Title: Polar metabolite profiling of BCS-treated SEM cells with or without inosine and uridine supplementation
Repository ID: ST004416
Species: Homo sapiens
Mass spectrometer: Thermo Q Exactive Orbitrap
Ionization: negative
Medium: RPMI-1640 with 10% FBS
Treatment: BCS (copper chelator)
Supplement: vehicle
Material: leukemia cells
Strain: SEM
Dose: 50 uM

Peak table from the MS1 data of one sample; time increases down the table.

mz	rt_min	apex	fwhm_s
130.052	7.43	8.9e5	17
142.016	7.43	1.3e5	12
256.096	7.43	1.1e5	13
308.099	7.45	1.2e6	18
145.005	7.45	7.0e5	18
144.995	7.45	4.9e5	21
467.085	7.45	2.6e5	17
392.051	7.45	1.5e5	12
145.025	7.47	9.4e5	17
214.013	7.47	3.1e5	9
361.022	7.47	2.9e5	9
439.090	7.47	2.6e5	15
546.957	7.47	1.4e5	14
346.031	7.49	3.1e5	22
379.088	7.49	1.8e5	32
379.032	7.51	8.5e5	21
409.043	7.51	6.8e5	22
665.122	7.51	3.9e5	14
305.015	7.51	3.2e5	20
408.046	7.51	2.3e5	18
351.074	7.51	2.0e5	21
103.006	7.51	1.8e5	16
88.988	7.53	1.4e6	5
199.806	7.53	1.3e6	5
245.043	7.53	1.1e6	7
160.843	7.53	9.5e5	6
92.928	7.53	9.3e5	17
378.048	7.53	8.5e5	5
379.068	7.53	8.1e5	6
189.022	7.53	8.1e5	6
369.013	7.53	7.8e5	7
162.840	7.53	7.1e5	5
291.083	7.53	6.9e5	10
277.943	7.53	6.5e5	7
183.007	7.53	6.4e5	20
495.079	7.53	4.1e5	44
378.036	7.53	2.4e5	25
247.046	7.54	1.0e6	30
132.869	7.54	8.9e5	48
242.080	7.54	8.8e5	17
158.995	7.54	4.5e5	17
294.069	7.54	4.5e5	9
222.992	7.54	3.6e5	17
234.062	7.54	2.8e5	6
152.997	7.54	1.8e5	21
321.046	7.56	1.5e6	22
116.008	7.56	9.4e5	20
292.072	7.56	9.3e5	17
196.986	7.56	8.5e5	16
329.032	7.56	7.0e5	16
228.010	7.56	5.8e5	29
134.866	7.56	5.8e5	52
319.031	7.56	5.4e5	20
395.064	7.56	5.2e5	18
217.030	7.56	3.4e5	23
371.047	7.56	3.2e5	24
100.012	7.56	1.9e5	9
145.061	7.58	1.3e6	17
145.004	7.58	1.1e6	11
390.036	7.58	9.1e5	28
215.033	7.58	8.8e5	24
231.062	7.58	5.6e5	14
187.026	7.58	3.7e5	18
246.057	7.58	2.3e5	9
219.051	7.60	7.9e5	32
217.036	7.60	4.5e5	13
145.030	7.60	4.3e5	7
193.025	7.60	4.1e5	35
178.976	7.60	3.0e5	16
246.026	7.60	2.7e5	11
136.864	7.60	2.5e5	40
371.083	7.60	2.3e5	11
134.047	7.60	1.9e5	20
207.052	7.60	1.7e5	20
86.001	7.62	5.4e5	21
233.067	7.62	5.2e5	28
318.051	7.62	5.1e5	22
123.063	7.62	4.8e5	11
586.992	7.62	4.4e5	15
144.970	7.64	1.3e6	14
235.046	7.64	1.0e6	30
369.084	7.64	8.5e5	14
75.009	7.64	8.1e5	7
160.993	7.64	5.9e5	13
401.057	7.64	5.0e5	18
155.036	7.64	4.8e5	17
201.018	7.64	3.3e5	13
165.032	7.64	3.0e5	8
363.093	7.64	2.6e5	28
175.046	7.64	2.3e5	16
198.983	7.64	2.1e5	13
308.067	7.66	1.3e6	15
118.052	7.66	1.2e6	16
145.063	7.66	1.2e6	10
211.002	7.66	9.6e5	16
244.023	7.66	6.5e5	25
125.026	7.66	6.3e5	17
94.925	7.66	5.5e5	16
175.040	7.66	5.4e5	10
263.041	7.66	5.3e5	25
269.014	7.66	4.2e5	9
278.002	7.66	4.0e5	13
295.067	7.66	3.7e5	33
73.029	7.66	3.5e5	15
134.896	7.66	3.4e5	22
157.015	7.66	3.0e5	9
245.007	7.66	2.6e5	11
356.055	7.66	2.5e5	23
174.999	7.66	2.1e5	18
222.999	7.66	2.0e5	15
278.998	7.68	1.5e6	14
357.067	7.68	1.2e6	11
391.088	7.68	9.3e5	15
201.052	7.68	9.0e5	18
124.989	7.68	5.7e5	8
305.051	7.68	5.4e5	16
215.056	7.68	5.1e5	18
212.999	7.68	4.4e5	6
237.062	7.68	4.0e5	17
293.051	7.68	3.8e5	17
183.014	7.68	3.5e5	15
382.080	7.68	3.2e5	17
291.072	7.68	3.1e5	20
578.948	7.68	2.6e5	17
423.058	7.68	2.3e5	20
174.963	7.70	8.1e5	14
275.041	7.70	7.1e5	23
175.044	7.70	4.8e5	15
200.025	7.70	3.3e5	22
382.965	7.70	3.2e5	26
175.050	7.70	3.1e5	16
329.073	7.70	2.9e5	10
274.057	7.70	2.7e5	13
131.025	7.70	2.4e5	16
175.088	7.72	1.0e6	7
366.057	7.72	1.0e6	17
396.970	7.72	6.8e5	11
175.011	7.72	6.2e5	9
133.016	7.72	3.6e5	33
164.986	7.72	3.6e5	7
368.088	7.72	2.9e5	9
246.020	7.72	2.8e5	20
350.975	7.72	2.5e5	12
345.067	7.72	2.4e5	9
259.977	7.72	2.1e5	17
451.090	7.72	1.9e5	15
179.020	7.72	1.9e5	15
174.965	7.74	1.3e6	9
348.062	7.74	1.1e6	28
382.067	7.74	3.9e5	15
170.010	7.74	2.9e5	5
272.089	7.75	4.5e5	35
377.072	7.75	2.0e5	17
379.088	7.75	1.7e5	16
114.021	7.75	1.6e5	13
402.013	7.77	5.2e5	10
331.048	7.77	3.9e5	25
469.100	7.77	1.9e5	21
229.036	7.77	1.9e5	14
699.084	7.77	1.7e5	15
438.093	7.77	1.6e5	8
128.984	7.77	1.2e5	12
243.051	7.77	1.2e5	14
383.064	7.79	1.2e6	24
255.992	7.79	9.8e5	13
381.084	7.79	4.3e5	9
432.024	7.79	3.6e5	14
212.003	7.79	2.9e5	14
291.969	7.79	1.6e5	7
382.052	7.79	1.6e5	12
439.090	7.81	5.2e5	15
465.069	7.81	3.3e5	17
576.031	7.81	2.6e5	15
407.083	7.81	1.6e5	12
139.024	7.81	8.3e4	8
346.056	7.83	1.0e6	21
193.036	7.83	2.6e5	16
138.016	7.83	1.7e5	12
334.075	7.85	8.1e5	51
383.985	7.85	4.1e5	14
168.044	7.85	3.9e5	22
212.076	7.85	3.0e5	12
283.264	7.85	2.7e5	18
254.951	7.85	2.7e5	15
272.944	7.85	2.2e5	10
224.941	7.85	2.0e5	6
700.079	7.85	1.9e5	10
448.019	7.85	1.5e5	5
200.998	7.85	1.1e5	12
145.052	7.85	1.1e5	6
461.074	7.87	8.9e5	17
255.233	7.87	8.3e5	16
407.063	7.87	4.4e5	18
698.081	7.87	4.3e5	16
256.949	7.87	3.5e5	13
139.986	7.87	2.7e5	20
408.047	7.87	2.4e5	13
270.946	7.87	2.2e5	12
297.153	7.87	1.9e5	15
418.067	7.87	1.2e5	7
